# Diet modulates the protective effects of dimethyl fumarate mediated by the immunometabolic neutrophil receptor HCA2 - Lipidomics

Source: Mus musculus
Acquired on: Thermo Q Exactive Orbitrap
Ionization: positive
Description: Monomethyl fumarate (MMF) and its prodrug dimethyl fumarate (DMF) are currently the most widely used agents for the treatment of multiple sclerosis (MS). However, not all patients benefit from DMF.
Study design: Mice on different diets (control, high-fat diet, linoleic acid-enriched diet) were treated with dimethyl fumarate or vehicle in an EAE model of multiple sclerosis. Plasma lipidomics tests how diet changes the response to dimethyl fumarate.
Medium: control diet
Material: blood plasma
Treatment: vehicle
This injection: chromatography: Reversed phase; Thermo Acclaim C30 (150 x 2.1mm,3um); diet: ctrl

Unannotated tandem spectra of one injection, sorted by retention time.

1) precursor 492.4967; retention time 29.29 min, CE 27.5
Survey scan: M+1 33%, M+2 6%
picco 492.4975: 100
picco 91.9506: 16
picco 286.1275: 9
picco 267.8773: 9
picco 159.1276: 8
picco 85.9062: 7
picco 53.0210: 7

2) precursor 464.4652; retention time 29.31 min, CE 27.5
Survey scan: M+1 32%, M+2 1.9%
picco 464.4658: 100
picco 91.9495: 9
picco 91.9546: 6
picco 333.1721: 6
picco 211.8935: 6
picco 79.8964: 5
picco 334.8301: 5

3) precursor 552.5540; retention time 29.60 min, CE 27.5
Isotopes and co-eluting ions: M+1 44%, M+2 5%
picco 492.4972: 100
picco 91.9514: 7
picco 492.5697: 5

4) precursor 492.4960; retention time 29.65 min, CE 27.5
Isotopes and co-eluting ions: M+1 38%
picco 492.4977: 100
picco 91.9538: 12
picco 304.0493: 7
picco 254.2987: 7
picco 426.7305: 7
picco 169.9753: 7
picco 206.0541: 7
picco 51.9929: 7
picco 292.8135: 6
picco 66.9561: 5

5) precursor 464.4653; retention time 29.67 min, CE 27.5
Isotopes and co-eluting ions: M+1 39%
picco 464.4660: 100
picco 91.9498: 13
picco 295.3091: 6
picco 416.7593: 6
picco 101.9651: 5
picco 88.9796: 5
picco 58.0290: 5
picco 52.9982: 4

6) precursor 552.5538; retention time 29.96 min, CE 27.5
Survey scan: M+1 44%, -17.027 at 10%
picco 492.4977: 100
picco 91.9510: 9
picco 492.4289: 6

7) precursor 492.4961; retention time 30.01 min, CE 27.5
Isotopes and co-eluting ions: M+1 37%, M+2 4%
picco 492.4993: 100
picco 91.9511: 17
picco 190.1754: 8
picco 324.7473: 7
picco 197.1740: 7
picco 125.8706: 7
picco 125.9860: 7
picco 72.0799: 6
picco 169.9393: 6

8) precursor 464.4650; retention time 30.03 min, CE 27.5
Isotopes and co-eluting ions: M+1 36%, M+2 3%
picco 464.4664: 100
picco 265.2273: 8
picco 91.9499: 7
picco 351.6831: 5
picco 183.0345: 5
picco 351.3400: 5
picco 75.8930: 4

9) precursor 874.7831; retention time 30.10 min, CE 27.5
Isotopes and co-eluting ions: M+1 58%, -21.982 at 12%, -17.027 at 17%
picco 91.9491: 100
picco 91.9549: 84
picco 371.6947: 53
picco 380.4282: 48
picco 258.8750: 43

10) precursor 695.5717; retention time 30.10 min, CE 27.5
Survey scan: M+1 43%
picco 91.9536: 100
picco 113.8324: 57
picco 498.7314: 56
picco 100.7486: 55
picco 122.8775: 48
picco 61.4574: 43
picco 73.7272: 41
picco 63.5461: 40

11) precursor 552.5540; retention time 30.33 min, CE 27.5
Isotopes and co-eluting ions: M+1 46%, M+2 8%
picco 492.4978: 100
picco 91.9542: 5
picco 91.9488: 5

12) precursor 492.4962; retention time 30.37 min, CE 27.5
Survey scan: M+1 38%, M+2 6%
picco 492.4981: 100
picco 91.9524: 20
picco 287.1401: 8
picco 200.9487: 8
picco 242.0330: 8
picco 66.9655: 7

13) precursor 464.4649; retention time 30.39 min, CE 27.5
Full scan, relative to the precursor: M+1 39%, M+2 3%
picco 464.4657: 100
picco 91.9516: 12
picco 429.1235: 5
picco 130.8354: 5
picco 228.8742: 5
picco 88.9691: 5
picco 75.0027: 4

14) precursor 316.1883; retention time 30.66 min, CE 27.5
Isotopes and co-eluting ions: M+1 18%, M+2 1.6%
picco 316.1892: 100
picco 91.9530: 6
picco 260.1263: 5
picco 256.2649: 4
picco 140.8665: 3

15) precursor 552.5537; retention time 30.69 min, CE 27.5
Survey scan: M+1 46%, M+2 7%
picco 492.4977: 100
picco 91.9535: 4
picco 91.9481: 4

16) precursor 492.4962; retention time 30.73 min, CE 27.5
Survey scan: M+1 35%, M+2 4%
picco 492.4976: 100
picco 91.9521: 23
picco 325.9431: 9
picco 455.2183: 9
picco 156.8783: 8
picco 234.0246: 8
picco 90.0117: 7
picco 89.8653: 7
picco 190.0358: 7
picco 163.9255: 7

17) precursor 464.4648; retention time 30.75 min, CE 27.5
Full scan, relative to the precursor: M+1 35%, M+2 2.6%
picco 464.4664: 100
picco 91.9519: 13
picco 417.4055: 6
picco 204.9005: 5

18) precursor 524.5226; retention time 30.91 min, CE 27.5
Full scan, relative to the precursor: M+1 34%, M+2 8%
picco 464.4661: 100
picco 91.9516: 7

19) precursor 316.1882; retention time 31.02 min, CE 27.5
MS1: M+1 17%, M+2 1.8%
picco 316.1893: 100
picco 91.9517: 5
picco 157.0136: 3
picco 203.2320: 3
picco 260.1249: 3
picco 228.1341: 3
picco 157.8450: 3
picco 279.0551: 3
picco 103.0292: 3

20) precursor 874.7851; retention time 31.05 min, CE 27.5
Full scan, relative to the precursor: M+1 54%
picco 91.9533: 100
picco 489.1281: 51
picco 91.9481: 45
picco 87.0110: 45
picco 240.2426: 40
picco 112.9892: 40
picco 165.1833: 39
picco 95.0867: 34

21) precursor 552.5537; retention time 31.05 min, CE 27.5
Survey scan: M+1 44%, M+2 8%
picco 492.4977: 100
picco 91.9499: 6
picco 492.5696: 4

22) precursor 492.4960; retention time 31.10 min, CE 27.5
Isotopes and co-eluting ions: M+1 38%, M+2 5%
picco 492.4973: 100
picco 91.9518: 24
picco 200.2507: 9
picco 411.6625: 8
picco 379.1451: 8
picco 418.6936: 8
picco 164.9140: 7

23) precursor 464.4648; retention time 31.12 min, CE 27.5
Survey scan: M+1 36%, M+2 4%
picco 464.4661: 100
picco 91.9541: 9
picco 91.9495: 6
picco 322.8471: 5
picco 54.9121: 4

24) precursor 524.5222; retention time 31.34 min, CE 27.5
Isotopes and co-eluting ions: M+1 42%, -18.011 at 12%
picco 464.4660: 100
picco 91.9498: 6

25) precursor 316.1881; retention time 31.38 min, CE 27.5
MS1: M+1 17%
picco 316.1893: 100
picco 260.1269: 4
picco 91.9514: 4
picco 256.2657: 4
picco 244.1436: 4
picco 180.1909: 3
picco 267.0240: 3
picco 93.0452: 3
picco 54.0662: 3
picco 77.0341: 3
picco 102.8982: 3

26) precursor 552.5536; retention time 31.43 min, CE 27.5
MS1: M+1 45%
picco 492.4974: 100
picco 91.9490: 5

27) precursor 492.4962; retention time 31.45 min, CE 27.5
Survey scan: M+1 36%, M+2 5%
picco 492.4979: 100
picco 91.9499: 17
picco 54.7215: 8
picco 217.4708: 7
picco 321.7762: 7
picco 79.5235: 6
picco 329.5115: 6
picco 54.8844: 6
picco 79.7648: 5

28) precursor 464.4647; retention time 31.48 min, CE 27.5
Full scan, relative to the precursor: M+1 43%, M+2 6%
picco 464.4670: 100
picco 91.9514: 12
picco 278.9612: 5
picco 110.8545: 4
picco 193.8676: 4
picco 51.9001: 4

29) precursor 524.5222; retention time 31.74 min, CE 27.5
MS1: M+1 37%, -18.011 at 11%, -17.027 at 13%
picco 464.4659: 100
picco 91.9529: 4

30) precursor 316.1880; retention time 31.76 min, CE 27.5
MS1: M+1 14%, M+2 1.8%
picco 316.1891: 100
picco 256.2635: 5
picco 91.9526: 4
picco 138.9568: 3
picco 88.8864: 3
